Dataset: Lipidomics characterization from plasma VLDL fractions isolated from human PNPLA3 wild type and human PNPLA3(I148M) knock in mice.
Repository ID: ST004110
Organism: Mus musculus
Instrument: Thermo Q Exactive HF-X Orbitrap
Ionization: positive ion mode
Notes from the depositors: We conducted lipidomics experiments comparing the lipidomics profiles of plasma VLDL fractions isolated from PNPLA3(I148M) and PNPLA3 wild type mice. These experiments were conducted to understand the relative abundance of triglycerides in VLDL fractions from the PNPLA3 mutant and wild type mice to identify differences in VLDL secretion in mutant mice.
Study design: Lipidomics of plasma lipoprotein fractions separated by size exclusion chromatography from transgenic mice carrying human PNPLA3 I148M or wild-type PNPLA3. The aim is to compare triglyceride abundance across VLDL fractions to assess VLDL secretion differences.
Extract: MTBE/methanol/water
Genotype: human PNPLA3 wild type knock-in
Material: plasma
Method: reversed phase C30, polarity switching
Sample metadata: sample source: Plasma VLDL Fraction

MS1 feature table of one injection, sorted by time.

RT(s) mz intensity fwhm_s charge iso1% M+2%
253 299.258 1.7e5 12 - - -
253 425.267 1.3e5 9 - - -
256 256.263 1.1e5 12 - - -
259 369.384 4.6e5 11 1 26 -
259 371.101 1.8e5 21 - - -
260 554.176 2.7e5 19 1 48 30
260 418.389 1.3e5 9 - - -
266 314.342 2.8e5 9 1 24 -
268 368.425 1.6e5 39 - - -
273 374.363 2.9e5 12 1 22 -
275 385.379 1.1e5 10 - - -
280 650.440 1.6e5 19 - - -
283 270.315 1.6e5 8 - - -
299 325.271 3.2e5 10 - - -
305 391.342 1.2e5 15 - - -
334 430.364 2.3e5 30 - - -
336 431.384 2.0e5 18 - - -
348 256.087 1.2e5 92 - - -
349 608.474 1.4e5 7 - - -
356 564.447 2.0e5 6 - - -
360 510.437 1.1e5 10 - - -
361 520.421 2.0e5 7 1 32 -
364 628.195 3.4e5 16 1 55 39
364 466.411 1.0e5 11 - - -
365 317.305 1.5e5 8 - - -
366 476.395 1.4e5 7 - - -
392 260.135 1.1e5 56 - - -
394 834.615 1.5e5 61 - - -
396 298.310 1.3e5 15 - - -
396 227.187 1.2e5 63 - - -
397 386.326 1.1e5 51 - - -
398 644.495 4.7e5 290 - - -
398 629.503 2.5e5 73 - - -
399 318.300 1.3e5 429 - - -
399 204.117 1.1e5 29 - - -
400 384.347 3.3e5 123 - - -
402 409.372 1.3e5 118 - - -
402 398.363 1.2e5 25 - - -
403 776.573 1.7e5 71 - - -
403 804.605 1.6e5 58 - - -
